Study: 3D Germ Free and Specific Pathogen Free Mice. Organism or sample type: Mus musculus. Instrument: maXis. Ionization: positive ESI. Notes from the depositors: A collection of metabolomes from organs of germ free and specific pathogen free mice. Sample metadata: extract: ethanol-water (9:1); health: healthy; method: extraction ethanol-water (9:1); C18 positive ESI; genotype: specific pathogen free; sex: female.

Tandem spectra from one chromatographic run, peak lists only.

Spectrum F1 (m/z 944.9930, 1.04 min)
peak_mz|RelativeIntensity
156.0364|228
204.0546|204
307.0531|216
383.2256|304
424.3303|304
436.3671|315
446.2051|239
453.8376|210
486.8641|275
565.8046|193
580.7299|269
603.8386|204
610.1613|210
626.9651|356
667.6319|286
670.7480|350
695.1052|350
944.9915|999

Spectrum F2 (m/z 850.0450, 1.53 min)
peak_mz|RelativeIntensity
238.9494|98
378.8142|111
441.2519|120
511.1298|72
550.0900|72
638.7170|122
660.6910|89
663.8370|102
675.9756|87
803.3560|76
804.0266|104
807.9937|999
808.1409|128
808.2878|74
809.0095|218
809.4411|67
809.9927|111
811.9881|65

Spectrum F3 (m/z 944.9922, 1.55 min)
peak_mz|RelativeIntensity
134.0259|408
203.0519|365
458.3974|304
497.7052|287
516.8575|313
538.8696|269
554.9305|356
582.8879|373
610.5053|330
614.7415|287
621.9435|486
622.0377|408
649.5383|295
682.4962|469
757.0428|287
798.9277|260
942.4956|347
944.9947|999

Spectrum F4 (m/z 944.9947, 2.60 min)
peak_mz|RelativeIntensity
353.8217|335
407.1383|283
420.8245|260
466.1287|208
490.6746|237
565.3463|156
601.2430|202
619.7393|254
673.0413|248
686.3600|167
691.0394|214
691.8757|208
698.0961|173
711.3888|335
733.8902|318
773.1418|196
816.2416|254
944.9846|999

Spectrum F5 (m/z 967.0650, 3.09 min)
peak_mz|RelativeIntensity
150.8802|121
294.2016|95
303.0502|99
367.1705|93
399.1281|91
428.4723|150
549.1810|123
561.5433|106
696.7103|121
734.3804|104
843.5793|112
844.4802|110
897.0613|99
921.1187|99
921.7824|102
922.0135|999
922.2011|133
923.0121|241

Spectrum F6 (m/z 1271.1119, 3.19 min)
peak_mz|RelativeIntensity
106.0680|91
174.0512|70
192.0495|70
211.0596|79
331.6849|72
347.8498|81
350.1158|999
350.1837|87
351.1207|174
351.1670|100
352.1125|96
353.0446|72
373.1024|84
375.1055|88
696.2911|70
928.4701|73
992.7198|89
1060.9633|99

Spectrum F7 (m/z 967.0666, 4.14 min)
peak_mz|RelativeIntensity
134.9987|125
154.0513|150
157.0786|118
203.0989|164
282.1353|113
309.1292|157
324.9385|150
379.4682|176
425.1744|133
477.8404|118
573.3479|121
661.0790|118
739.2256|130
823.9207|118
834.8893|140
922.0043|999
923.0013|350
928.8327|128

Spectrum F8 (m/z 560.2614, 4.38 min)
peak_mz|RelativeIntensity
117.0721|118
129.0695|166
129.1033|187
208.1010|146
254.1542|121
256.8805|134
268.3315|134
281.1344|134
286.1191|155
306.1029|125
308.9684|157
355.1052|134
362.9734|118
404.1435|130
417.2557|123
463.2661|132
502.2609|116
560.2643|999

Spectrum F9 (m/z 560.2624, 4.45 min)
peak_mz|RelativeIntensity
110.0736|116
120.0808|139
128.0147|120
143.1154|137
159.1206|135
171.0772|122
173.1400|158
177.0302|124
201.1150|120
212.1407|149
230.1303|120
235.0109|128
340.0817|126
396.4874|135
470.2275|116
484.2579|114
494.0045|135
560.2602|999

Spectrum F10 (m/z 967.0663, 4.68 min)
peak_mz|RelativeIntensity
119.0896|103
158.0892|131
274.1360|97
366.2188|94
376.6968|108
424.1176|113
426.1013|122
427.7154|111
441.0179|94
453.2832|117
679.0833|99
745.1285|97
746.3010|117
799.1356|104
806.0341|90
834.3553|90
922.0073|999
923.0165|483

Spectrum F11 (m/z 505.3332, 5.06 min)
peak_mz|RelativeIntensity
103.0525|133
124.0360|142
137.1297|171
164.9248|130
167.0196|176
209.0599|140
223.1311|138
249.0778|140
254.1828|183
255.1345|135
289.9652|161
348.8475|138
357.1723|133
360.1237|161
371.0315|161
409.8864|135
486.5705|159
505.3321|999

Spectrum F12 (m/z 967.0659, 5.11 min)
peak_mz|RelativeIntensity
112.8965|108
426.9919|113
431.2662|110
465.1032|117
526.9385|131
543.1043|122
558.0342|113
574.5142|117
598.8517|101
648.0795|142
746.7567|129
757.0422|113
817.0533|104
871.3664|106
921.8903|104
922.0110|999
923.0060|167
924.1791|149

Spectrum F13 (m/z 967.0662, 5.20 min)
peak_mz|RelativeIntensity
227.1067|124
263.1179|137
289.1905|135
297.1239|133
449.2630|96
512.9691|99
544.2667|120
587.8412|116
625.0554|114
627.2440|126
713.3569|99
833.5285|120
839.3234|126
871.0265|131
918.0199|120
922.0079|999
923.0195|182
924.0184|101

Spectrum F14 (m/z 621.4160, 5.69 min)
peak_mz|RelativeIntensity
169.0992|123
183.1118|158
190.9681|126
197.1124|146
199.1129|137
228.8926|130
243.2054|151
319.8168|128
323.1207|153
339.9351|128
357.9277|123
359.2591|178
375.1666|126
399.9425|146
402.8697|128
521.2775|130
557.0817|128
621.4199|999

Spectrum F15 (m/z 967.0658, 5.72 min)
peak_mz|RelativeIntensity
202.9912|77
244.8636|79
276.0910|80
366.0133|82
415.0335|82
439.0579|137
513.2302|87
517.1647|96
589.8044|96
596.8786|104
631.6976|77
773.3405|94
922.0059|999
922.1682|82
923.0016|198
924.0201|113
924.6448|87
941.0067|83

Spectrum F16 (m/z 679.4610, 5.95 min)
peak_mz|RelativeIntensity
95.0825|113
159.1181|109
167.0042|129
238.0927|109
269.9426|139
276.9473|117
306.2247|143
383.1713|111
387.2718|127
447.2724|135
462.7786|119
559.0212|105
583.1133|103
598.3269|117
611.1046|109
613.0471|105
645.8098|125
679.4572|999

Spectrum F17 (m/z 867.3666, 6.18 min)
peak_mz|RelativeIntensity
182.0107|43
202.2188|49
280.6880|36
388.8930|37
436.2054|41
437.1902|68
438.1980|43
451.8116|36
453.1659|999
453.2532|43
454.1712|252
455.1656|121
456.1643|52
456.9472|35
665.1485|40
753.3209|40
829.9915|36
835.1191|33

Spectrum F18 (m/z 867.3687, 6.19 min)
peak_mz|RelativeIntensity
158.9100|40
187.1064|39
267.1217|32
271.0215|30
282.8569|34
292.3259|37
297.9297|44
415.1146|37
437.1975|61
453.0850|37
453.1668|999
454.1703|332
454.2741|32
455.1638|160
455.2092|44
455.2217|32
508.1184|38
655.0771|35

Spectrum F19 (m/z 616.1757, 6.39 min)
peak_mz|RelativeIntensity
95.0807|98
104.1094|174
143.0847|94
152.0962|111
164.1294|106
324.0078|104
340.2250|117
344.1632|104
388.8501|93
401.0846|93
517.3053|98
525.2294|106
557.1566|389
557.2323|110
558.1767|166
599.3099|102
614.1827|189
616.1755|999

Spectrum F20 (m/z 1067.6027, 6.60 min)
peak_mz|RelativeIntensity
104.1089|206
184.0742|107
483.2407|193
520.3385|458
521.3377|228
522.3357|182
542.2665|111
542.3207|696
543.3191|212
544.3397|944
545.3368|310
546.3475|126
548.2809|107
566.3176|180
568.3367|999
569.3411|327
590.3204|212
1063.6621|109

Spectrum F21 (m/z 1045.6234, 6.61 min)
peak_mz|RelativeIntensity
104.1065|77
184.0728|102
190.1231|52
378.2147|45
520.3395|999
520.8512|43
521.3421|276
522.3434|82
522.3787|42
523.3448|64
524.2742|53
542.3192|116
543.3226|50
544.3386|261
545.3469|139
568.3380|95
591.3197|54
1040.6720|63

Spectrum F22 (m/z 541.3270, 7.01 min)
peak_mz|RelativeIntensity
104.1055|275
127.0427|109
161.0900|148
184.0725|123
192.0658|121
195.1442|164
371.2191|152
397.2940|111
404.9792|123
442.4802|115
453.9860|127
467.1421|127
481.8770|130
485.2621|999
486.2659|214
499.2229|130
517.0111|132
538.3983|127

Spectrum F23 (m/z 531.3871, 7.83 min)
peak_mz|RelativeIntensity
80.9503|132
83.0836|105
86.0946|93
171.1086|122
218.9465|108
221.1167|134
231.1177|130
242.0847|143
257.0752|128
280.9947|126
315.0995|97
343.2018|110
347.2605|95
363.9174|101
460.1186|95
529.3695|112
529.4016|188
531.3871|999

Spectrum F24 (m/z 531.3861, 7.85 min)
peak_mz|RelativeIntensity
89.0054|122
111.1168|91
117.1002|160
143.0181|155
174.0228|108
221.0960|94
231.1418|92
250.1866|108
311.0652|99
315.1948|99
326.9736|101
343.2125|89
357.2251|94
364.1678|115
391.1427|98
445.3242|105
509.3203|87
531.3831|999

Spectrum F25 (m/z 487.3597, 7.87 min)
peak_mz|RelativeIntensity
91.0518|127
173.9677|102
184.0708|89
196.8781|102
228.0304|104
250.2589|104
278.2158|93
288.2348|89
293.1559|108
309.2062|100
365.0179|93
371.1656|93
379.3560|112
394.1006|91
400.2250|96
429.7818|137
437.1817|102
487.3579|999

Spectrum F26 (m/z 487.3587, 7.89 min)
peak_mz|RelativeIntensity
107.0867|105
135.0080|103
142.9467|86
147.1216|86
164.9401|92
217.0444|107
291.2330|103
305.8943|114
313.1088|95
330.2019|84
331.1924|93
344.0192|95
368.1996|92
373.1749|84
383.2024|99
389.0066|128
428.2212|93
487.3596|999

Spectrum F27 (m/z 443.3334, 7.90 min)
peak_mz|RelativeIntensity
84.0867|112
128.9453|130
142.9348|134
154.9408|77
159.0053|124
172.0876|87
172.9805|104
184.0815|142
223.9632|110
224.1180|81
244.1518|116
254.2462|83
274.9165|79
309.8601|104
325.2396|147
394.4083|96
441.3351|75
443.3337|999

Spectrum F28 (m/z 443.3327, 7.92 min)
peak_mz|RelativeIntensity
121.1025|117
138.0016|93
184.0707|66
190.9435|77
200.0368|66
276.8613|90
295.2151|93
340.1588|65
342.2040|101
351.1384|86
359.2076|93
359.2415|68
388.3327|83
389.3518|84
407.2546|88
438.2879|72
441.2914|83
443.3324|999

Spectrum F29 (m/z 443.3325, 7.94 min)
peak_mz|RelativeIntensity
116.9496|136
125.0699|91
164.9300|72
173.1010|96
181.0546|80
184.0708|96
204.0321|91
223.0837|82
251.0567|94
294.3142|109
319.2592|105
325.1967|85
354.9370|116
389.3206|96
398.2709|89
403.2212|92
428.9005|120
443.3347|999

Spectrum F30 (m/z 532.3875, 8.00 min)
peak_mz|RelativeIntensity
141.0896|369
143.0145|935
167.0712|350
181.0493|363
213.0888|369
220.0480|363
266.1547|471
266.9530|350
300.0611|363
341.0065|312
361.1546|394
363.0876|363
368.1962|445
385.2640|337
410.2491|343
474.2238|388
502.1368|394
532.3878|999
